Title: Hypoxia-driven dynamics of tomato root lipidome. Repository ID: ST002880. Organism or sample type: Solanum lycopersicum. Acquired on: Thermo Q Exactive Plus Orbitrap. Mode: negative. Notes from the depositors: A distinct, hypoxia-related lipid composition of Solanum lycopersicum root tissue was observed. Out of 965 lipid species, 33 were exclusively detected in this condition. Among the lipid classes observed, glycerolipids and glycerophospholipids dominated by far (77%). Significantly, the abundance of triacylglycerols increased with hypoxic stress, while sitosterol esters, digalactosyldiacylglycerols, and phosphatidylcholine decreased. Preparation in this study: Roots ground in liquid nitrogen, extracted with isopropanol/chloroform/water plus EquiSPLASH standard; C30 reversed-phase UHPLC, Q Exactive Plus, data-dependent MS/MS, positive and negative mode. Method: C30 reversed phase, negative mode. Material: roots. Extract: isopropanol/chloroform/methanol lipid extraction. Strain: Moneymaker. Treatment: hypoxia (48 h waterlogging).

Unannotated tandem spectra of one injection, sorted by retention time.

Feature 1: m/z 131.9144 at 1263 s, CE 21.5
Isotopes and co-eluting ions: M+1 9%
m/e	INTENSITY %
97.267	7
99.924	11
100.932	7
115.919	100

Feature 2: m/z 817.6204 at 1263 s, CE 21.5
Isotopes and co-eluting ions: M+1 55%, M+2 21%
m/e	INTENSITY %
78.892	86
206.219	97
258.743	100
485.173	99

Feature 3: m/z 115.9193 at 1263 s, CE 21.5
m/e	INTENSITY %
99.924	10
115.919	100

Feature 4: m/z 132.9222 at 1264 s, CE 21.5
m/e	INTENSITY %
100.932	6
115.919	100
116.919	3
132.922	23

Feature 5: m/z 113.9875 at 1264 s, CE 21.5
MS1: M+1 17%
m/e	INTENSITY %
59.049	4
68.994	100
69.998	87
71.100	14
97.930	9
113.988	18

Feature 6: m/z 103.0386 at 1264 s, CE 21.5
m/e	INTENSITY %
57.033	100
59.049	28
75.007	12
100.925	26
103.038	30

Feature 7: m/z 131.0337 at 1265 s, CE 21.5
m/e	INTENSITY %
87.044	55
99.924	55
113.925	100
131.034	25

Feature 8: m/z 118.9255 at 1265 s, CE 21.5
m/e	INTENSITY %
100.924	8
118.923	100

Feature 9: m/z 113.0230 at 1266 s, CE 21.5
m/e	INTENSITY %
68.994	100

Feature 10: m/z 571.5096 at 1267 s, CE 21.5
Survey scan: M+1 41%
m/e	INTENSITY %
527.519	9
571.510	100

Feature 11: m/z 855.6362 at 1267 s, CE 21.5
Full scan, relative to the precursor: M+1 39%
m/e	INTENSITY %
66.678	29
71.158	90
71.162	100
95.726	35
594.419	35
855.633	39

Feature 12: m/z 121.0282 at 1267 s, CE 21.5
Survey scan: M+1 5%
m/e	INTENSITY %
58.837	3
70.452	25
109.940	4
121.028	100

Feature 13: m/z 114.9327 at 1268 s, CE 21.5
m/e	INTENSITY %
68.994	49
97.930	10
99.924	58
114.933	100

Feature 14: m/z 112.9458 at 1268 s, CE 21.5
m/e	INTENSITY %
68.994	100

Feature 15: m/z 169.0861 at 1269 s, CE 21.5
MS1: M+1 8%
m/e	INTENSITY %
53.072	6
74.897	7
125.096	100
169.086	29

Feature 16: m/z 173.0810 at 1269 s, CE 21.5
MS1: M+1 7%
m/e	INTENSITY %
71.996	6
97.032	6
99.924	13
100.932	7
111.080	44
114.121	6
115.919	14
116.927	19
129.878	8
173.081	100

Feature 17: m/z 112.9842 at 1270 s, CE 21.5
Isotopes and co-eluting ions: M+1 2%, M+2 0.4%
m/e	INTENSITY %
68.994	100
112.984	10

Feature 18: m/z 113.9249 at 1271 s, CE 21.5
m/e	INTENSITY %
59.049	4
68.994	100
69.998	85
97.930	6
113.925	64

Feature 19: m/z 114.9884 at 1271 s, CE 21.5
m/e	INTENSITY %
68.994	70
97.930	10
99.924	100
114.989	6

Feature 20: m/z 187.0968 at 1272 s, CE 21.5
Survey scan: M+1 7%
m/e	INTENSITY %
71.010	12
99.925	3
115.919	4
125.096	43
142.897	13
143.898	13
158.892	20
159.893	30
187.097	100

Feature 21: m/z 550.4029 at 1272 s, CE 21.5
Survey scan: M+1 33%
m/e	INTENSITY %
70.959	14
70.964	9
116.147	4
158.036	5
550.403	100

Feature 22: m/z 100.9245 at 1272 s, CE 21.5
m/e	INTENSITY %
52.918	2
54.915	3
97.120	2
100.925	100

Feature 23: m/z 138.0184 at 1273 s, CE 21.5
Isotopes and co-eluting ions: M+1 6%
m/e	INTENSITY %
83.106	5
96.959	5
99.928	4
108.020	5
138.018	100

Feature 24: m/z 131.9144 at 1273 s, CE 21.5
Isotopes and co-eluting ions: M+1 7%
m/e	INTENSITY %
99.924	14
100.932	7
115.919	100

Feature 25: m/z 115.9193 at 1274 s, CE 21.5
m/e	INTENSITY %
70.397	3
99.924	11
115.919	100

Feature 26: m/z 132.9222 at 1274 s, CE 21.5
m/e	INTENSITY %
100.932	5
115.919	100
116.920	4
132.922	18

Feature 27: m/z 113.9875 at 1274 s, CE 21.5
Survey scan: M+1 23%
m/e	INTENSITY %
68.994	100
69.998	89
97.930	8
113.988	24

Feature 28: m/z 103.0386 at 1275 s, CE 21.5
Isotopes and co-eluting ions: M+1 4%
m/e	INTENSITY %
57.033	100
59.049	12
100.925	30
103.038	29

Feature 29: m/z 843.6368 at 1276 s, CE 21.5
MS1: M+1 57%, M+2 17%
m/e	INTENSITY %
69.949	33
69.953	100
93.010	10
406.016	13
434.687	16
435.076	12

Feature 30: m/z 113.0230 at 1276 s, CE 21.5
m/e	INTENSITY %
68.994	100

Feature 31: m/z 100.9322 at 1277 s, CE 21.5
m/e	INTENSITY %
99.924	36
100.925	46
100.932	100
100.944	19

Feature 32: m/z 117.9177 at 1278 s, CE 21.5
m/e	INTENSITY %
51.989	3
99.924	100
100.924	13
117.918	32

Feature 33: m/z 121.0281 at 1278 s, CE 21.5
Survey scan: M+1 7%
m/e	INTENSITY %
51.543	3
70.614	14
70.618	6
72.408	3
82.859	3
88.513	3
92.803	4
94.028	5
112.254	3
121.028	100

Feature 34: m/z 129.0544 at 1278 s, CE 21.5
m/e	INTENSITY %
85.028	100
97.093	46
125.922	45
129.055	68

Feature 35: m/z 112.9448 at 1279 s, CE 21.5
m/e	INTENSITY %
68.994	100

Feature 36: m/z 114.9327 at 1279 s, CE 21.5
m/e	INTENSITY %
68.994	67
97.930	9
98.045	5
99.924	54
102.078	5
114.933	100

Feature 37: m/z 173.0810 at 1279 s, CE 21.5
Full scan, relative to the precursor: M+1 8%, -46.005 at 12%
m/e	INTENSITY %
79.014	8
99.924	22
102.111	7
111.080	60
116.927	13
173.081	100

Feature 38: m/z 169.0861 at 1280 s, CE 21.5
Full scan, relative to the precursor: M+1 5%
m/e	INTENSITY %
50.924	7
55.029	7
125.060	8
125.096	100
169.086	44

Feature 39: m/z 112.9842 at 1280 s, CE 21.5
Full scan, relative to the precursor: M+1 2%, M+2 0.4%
m/e	INTENSITY %
68.994	100
112.984	10

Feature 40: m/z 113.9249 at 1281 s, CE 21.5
m/e	INTENSITY %
59.049	3
68.994	100
69.998	91
97.930	4
113.925	39

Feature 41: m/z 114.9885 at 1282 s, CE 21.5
m/e	INTENSITY %
68.994	100
79.887	9
97.930	14
99.924	90
114.988	10

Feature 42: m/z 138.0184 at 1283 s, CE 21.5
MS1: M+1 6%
m/e	INTENSITY %
73.936	4
80.092	4
108.020	5
138.018	100

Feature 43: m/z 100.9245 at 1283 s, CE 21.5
m/e	INTENSITY %
60.915	4
76.004	4
100.925	100

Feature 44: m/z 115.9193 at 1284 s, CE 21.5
m/e	INTENSITY %
99.924	11
115.919	100

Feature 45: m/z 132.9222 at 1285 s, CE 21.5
m/e	INTENSITY %
100.932	5
115.919	100
116.919	5
132.922	17

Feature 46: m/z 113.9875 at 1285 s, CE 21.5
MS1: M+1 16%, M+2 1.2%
m/e	INTENSITY %
59.049	4
68.994	100
69.998	84
113.988	20

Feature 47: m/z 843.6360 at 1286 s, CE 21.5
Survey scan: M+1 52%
m/e	INTENSITY %
71.046	100
153.860	19
182.899	20
239.133	22
328.217	22
649.050	21
729.826	21

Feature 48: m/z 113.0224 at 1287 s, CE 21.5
m/e	INTENSITY %
68.994	100

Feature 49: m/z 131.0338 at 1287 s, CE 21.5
m/e	INTENSITY %
70.977	44
70.982	68
81.068	17
87.043	78
99.924	50
113.925	100
131.033	31

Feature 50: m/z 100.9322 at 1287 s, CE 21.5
m/e	INTENSITY %
99.924	36
100.925	53
100.932	100
100.944	16

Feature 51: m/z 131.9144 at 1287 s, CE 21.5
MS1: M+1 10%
m/e	INTENSITY %
70.655	7
70.659	17
86.688	4
95.329	3
99.925	15
100.932	7
115.919	100

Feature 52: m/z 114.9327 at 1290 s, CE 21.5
m/e	INTENSITY %
50.057	4
65.074	5
68.994	55
69.911	4
81.969	4
97.930	12
99.924	61
106.054	4
114.933	100

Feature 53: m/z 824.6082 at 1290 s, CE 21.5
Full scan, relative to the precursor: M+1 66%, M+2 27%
m/e	INTENSITY %
100.932	17
115.919	40
158.974	100

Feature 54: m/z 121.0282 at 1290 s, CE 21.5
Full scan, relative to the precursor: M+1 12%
m/e	INTENSITY %
56.407	3
60.434	3
61.300	3
69.228	3
70.780	11
70.784	8
121.028	100

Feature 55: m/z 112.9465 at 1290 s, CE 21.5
m/e	INTENSITY %
68.994	100

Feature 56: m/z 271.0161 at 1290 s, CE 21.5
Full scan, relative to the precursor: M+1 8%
m/e	INTENSITY %
63.890	8
112.984	100
126.001	8

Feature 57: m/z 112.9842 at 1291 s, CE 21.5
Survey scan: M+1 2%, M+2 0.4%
m/e	INTENSITY %
68.994	100
112.984	10

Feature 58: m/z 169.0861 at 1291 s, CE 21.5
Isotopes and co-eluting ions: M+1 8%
m/e	INTENSITY %
81.901	7
108.019	7
109.853	7
123.126	6
125.096	100
132.892	8
169.086	41

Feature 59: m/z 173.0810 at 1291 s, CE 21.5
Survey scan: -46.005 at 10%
m/e	INTENSITY %
50.985	6
59.918	7
70.030	45
70.034	15
99.924	14
111.080	60
115.919	15
116.927	17
156.893	7
173.081	100

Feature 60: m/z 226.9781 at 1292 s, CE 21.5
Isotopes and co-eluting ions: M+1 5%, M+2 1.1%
m/e	INTENSITY %
68.994	8
112.984	100

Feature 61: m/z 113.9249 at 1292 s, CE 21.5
m/e	INTENSITY %
68.994	100
69.998	88
97.930	9
113.925	79

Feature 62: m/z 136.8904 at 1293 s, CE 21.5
m/e	INTENSITY %
83.101	3
93.033	15
93.044	11
100.954	4
108.020	4
136.891	100

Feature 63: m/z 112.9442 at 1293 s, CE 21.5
m/e	INTENSITY %
68.994	100

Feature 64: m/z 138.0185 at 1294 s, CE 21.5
m/e	INTENSITY %
65.066	4
71.894	4
96.958	4
108.020	9
138.018	100

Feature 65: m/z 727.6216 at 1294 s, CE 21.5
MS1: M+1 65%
m/e	INTENSITY %
61.987	100
65.899	3
204.050	3
266.075	4
492.887	3
541.749	4
677.989	4

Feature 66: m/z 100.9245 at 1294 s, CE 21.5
m/e	INTENSITY %
66.021	2
81.067	2
100.925	100

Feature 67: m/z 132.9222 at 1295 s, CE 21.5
m/e	INTENSITY %
100.932	6
115.919	100
116.920	5
132.922	24

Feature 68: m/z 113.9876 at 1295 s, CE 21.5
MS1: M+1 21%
m/e	INTENSITY %
59.049	4
68.994	100
69.998	97
97.930	10
113.988	20

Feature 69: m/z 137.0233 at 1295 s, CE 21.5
m/e	INTENSITY %
93.033	92
93.044	79
94.075	22
108.020	22
137.023	100

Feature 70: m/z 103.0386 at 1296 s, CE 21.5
m/e	INTENSITY %
57.033	100
59.049	27
71.068	12
100.924	27
103.039	20

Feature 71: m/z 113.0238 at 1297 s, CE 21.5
m/e	INTENSITY %
68.994	100

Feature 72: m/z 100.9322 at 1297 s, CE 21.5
m/e	INTENSITY %
99.924	37
100.925	46
100.932	100
100.944	19

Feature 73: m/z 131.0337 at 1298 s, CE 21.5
m/e	INTENSITY %
87.044	30
96.121	8
98.938	10
99.924	52
103.944	9
113.925	100
131.034	17

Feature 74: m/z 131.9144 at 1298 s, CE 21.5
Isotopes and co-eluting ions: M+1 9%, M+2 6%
m/e	INTENSITY %
99.924	9
100.932	6
115.919	100

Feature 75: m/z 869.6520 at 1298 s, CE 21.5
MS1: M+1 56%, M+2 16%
m/e	INTENSITY %
67.450	31
71.154	34
71.160	100
71.163	55
95.202	32
138.700	30
143.151	30
234.648	32
387.618	33
556.638	33

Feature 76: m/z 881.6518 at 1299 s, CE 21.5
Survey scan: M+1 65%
m/e	INTENSITY %
71.153	28
71.156	27
71.161	100
71.164	42
77.752	30
107.516	25
110.715	25
192.340	34
334.529	32
452.401	29

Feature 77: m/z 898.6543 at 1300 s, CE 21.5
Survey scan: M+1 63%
m/e	INTENSITY %
99.853	9
279.233	85
304.309	5
321.871	5
367.359	21
448.667	5
636.423	5
732.762	5
870.037	5
898.656	100

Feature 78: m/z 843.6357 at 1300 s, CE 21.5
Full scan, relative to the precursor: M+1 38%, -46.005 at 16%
m/e	INTENSITY %
115.919	25
120.116	9
158.975	100
159.976	20

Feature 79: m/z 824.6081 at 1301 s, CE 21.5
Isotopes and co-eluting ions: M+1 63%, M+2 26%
m/e	INTENSITY %
100.932	17
115.919	43
158.974	100

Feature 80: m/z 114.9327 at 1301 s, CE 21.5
m/e	INTENSITY %
52.055	3
68.994	41
71.049	3
97.930	7
99.924	54
114.933	100

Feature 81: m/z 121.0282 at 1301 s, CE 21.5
m/e	INTENSITY %
54.581	3
58.416	2
59.569	2
67.271	3
70.166	21
70.170	5
70.203	2
73.463	2
121.028	100

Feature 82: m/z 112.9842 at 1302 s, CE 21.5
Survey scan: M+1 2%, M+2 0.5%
m/e	INTENSITY %
68.994	100
112.984	10

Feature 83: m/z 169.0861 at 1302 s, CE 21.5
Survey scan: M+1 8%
m/e	INTENSITY %
71.049	9
125.059	10
125.096	100
129.838	7
156.038	7
169.086	29

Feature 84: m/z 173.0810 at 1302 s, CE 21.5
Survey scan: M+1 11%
m/e	INTENSITY %
59.012	9
68.973	100
68.977	99
99.081	7
99.924	16
111.080	54
116.927	21
124.974	7
129.878	7
173.081	97

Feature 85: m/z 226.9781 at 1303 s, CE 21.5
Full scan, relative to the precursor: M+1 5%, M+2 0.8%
m/e	INTENSITY %
68.994	7
112.984	100

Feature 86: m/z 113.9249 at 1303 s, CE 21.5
m/e	INTENSITY %
68.994	100
69.998	86
97.930	9
113.925	69

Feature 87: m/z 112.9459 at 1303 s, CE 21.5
m/e	INTENSITY %
68.994	100

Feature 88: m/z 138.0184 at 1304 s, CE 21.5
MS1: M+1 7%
m/e	INTENSITY %
54.041	4
54.292	5
59.269	4
70.484	38
89.452	5
108.020	8
124.678	5
138.018	100

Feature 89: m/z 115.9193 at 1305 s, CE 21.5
m/e	INTENSITY %
70.831	2
99.924	11
115.919	100

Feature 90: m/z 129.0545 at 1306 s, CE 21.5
m/e	INTENSITY %
59.933	30
70.039	30
84.036	41
85.028	100
129.055	51

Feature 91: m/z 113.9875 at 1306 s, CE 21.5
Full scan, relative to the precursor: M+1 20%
m/e	INTENSITY %
59.049	4
68.994	100
69.998	88
97.930	6
113.988	16

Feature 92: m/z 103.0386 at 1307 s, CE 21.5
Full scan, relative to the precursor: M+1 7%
m/e	INTENSITY %
57.033	100
59.049	25
100.925	15
103.038	24

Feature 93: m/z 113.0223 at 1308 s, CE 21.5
m/e	INTENSITY %
68.994	100

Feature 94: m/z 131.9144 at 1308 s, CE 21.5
m/e	INTENSITY %
99.924	14
100.932	6
115.919	100

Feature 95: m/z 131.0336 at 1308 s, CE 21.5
m/e	INTENSITY %
87.044	65
99.924	65
113.925	100
131.034	18

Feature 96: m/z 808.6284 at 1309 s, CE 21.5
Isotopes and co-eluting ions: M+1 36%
m/e	INTENSITY %
68.994	12
112.984	100

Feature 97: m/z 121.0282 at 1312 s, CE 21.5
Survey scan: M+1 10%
m/e	INTENSITY %
65.729	3
66.116	3
70.854	21
80.631	3
88.961	4
103.059	4
112.597	3
121.028	100

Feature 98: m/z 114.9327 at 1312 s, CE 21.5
m/e	INTENSITY %
68.994	74
97.930	6
99.924	52
114.933	100

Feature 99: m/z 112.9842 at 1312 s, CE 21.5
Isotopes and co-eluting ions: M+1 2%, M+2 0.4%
m/e	INTENSITY %
68.994	100
112.984	10

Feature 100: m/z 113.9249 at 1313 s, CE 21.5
m/e	INTENSITY %
68.994	100
69.998	90
97.930	4
113.925	34

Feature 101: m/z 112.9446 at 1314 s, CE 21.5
m/e	INTENSITY %
68.994	100

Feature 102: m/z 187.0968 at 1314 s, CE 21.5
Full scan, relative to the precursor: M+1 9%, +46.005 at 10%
m/e	INTENSITY %
51.972	3
125.096	50
142.897	6
143.898	11
158.892	9
159.893	14
187.097	100

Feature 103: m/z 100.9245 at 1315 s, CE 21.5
m/e	INTENSITY %
60.027	4
100.924	100

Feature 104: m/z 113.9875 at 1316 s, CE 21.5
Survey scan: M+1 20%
m/e	INTENSITY %
59.049	5
68.994	100
69.998	88
113.988	18

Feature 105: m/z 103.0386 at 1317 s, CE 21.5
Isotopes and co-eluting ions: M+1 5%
m/e	INTENSITY %
57.033	100
59.049	21
100.924	16
103.039	34

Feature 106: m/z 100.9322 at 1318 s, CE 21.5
m/e	INTENSITY %
71.012	9
100.932	100

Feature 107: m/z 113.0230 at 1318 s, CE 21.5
m/e	INTENSITY %
68.994	100

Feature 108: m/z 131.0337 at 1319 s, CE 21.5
m/e	INTENSITY %
87.044	85
99.924	79
113.925	100
124.087	27
131.034	84

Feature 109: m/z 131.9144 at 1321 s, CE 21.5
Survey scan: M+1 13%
m/e	INTENSITY %
70.949	11
99.924	13
100.932	5
115.919	100

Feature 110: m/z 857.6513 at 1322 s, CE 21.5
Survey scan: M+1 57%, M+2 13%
m/e	INTENSITY %
78.942	80
104.927	85
379.239	100
407.669	83

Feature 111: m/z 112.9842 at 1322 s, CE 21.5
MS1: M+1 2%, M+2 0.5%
m/e	INTENSITY %
68.994	100
112.984	11

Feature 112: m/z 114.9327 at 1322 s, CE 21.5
m/e	INTENSITY %
68.994	52
97.930	9
99.924	46
114.933	100

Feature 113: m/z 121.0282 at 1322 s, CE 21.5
m/e	INTENSITY %
89.015	3
94.028	3
96.127	3
121.028	100

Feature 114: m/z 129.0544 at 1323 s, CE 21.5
m/e	INTENSITY %
55.981	17
70.190	83
70.194	100
72.806	19
85.028	33
114.557	19
117.289	17

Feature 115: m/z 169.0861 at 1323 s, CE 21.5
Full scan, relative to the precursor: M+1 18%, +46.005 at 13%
m/e	INTENSITY %
71.049	7
97.064	7
125.096	100
169.086	34

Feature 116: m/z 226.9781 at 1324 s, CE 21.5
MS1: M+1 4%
m/e	INTENSITY %
68.994	7
112.984	100

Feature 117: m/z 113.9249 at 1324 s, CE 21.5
m/e	INTENSITY %
57.033	4
59.049	5
68.994	100
69.998	93
97.930	8
113.925	55

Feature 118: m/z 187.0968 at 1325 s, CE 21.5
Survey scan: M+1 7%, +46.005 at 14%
m/e	INTENSITY %
99.925	5
125.096	45
142.897	13
143.898	17
158.892	20
159.893	21
187.097	100
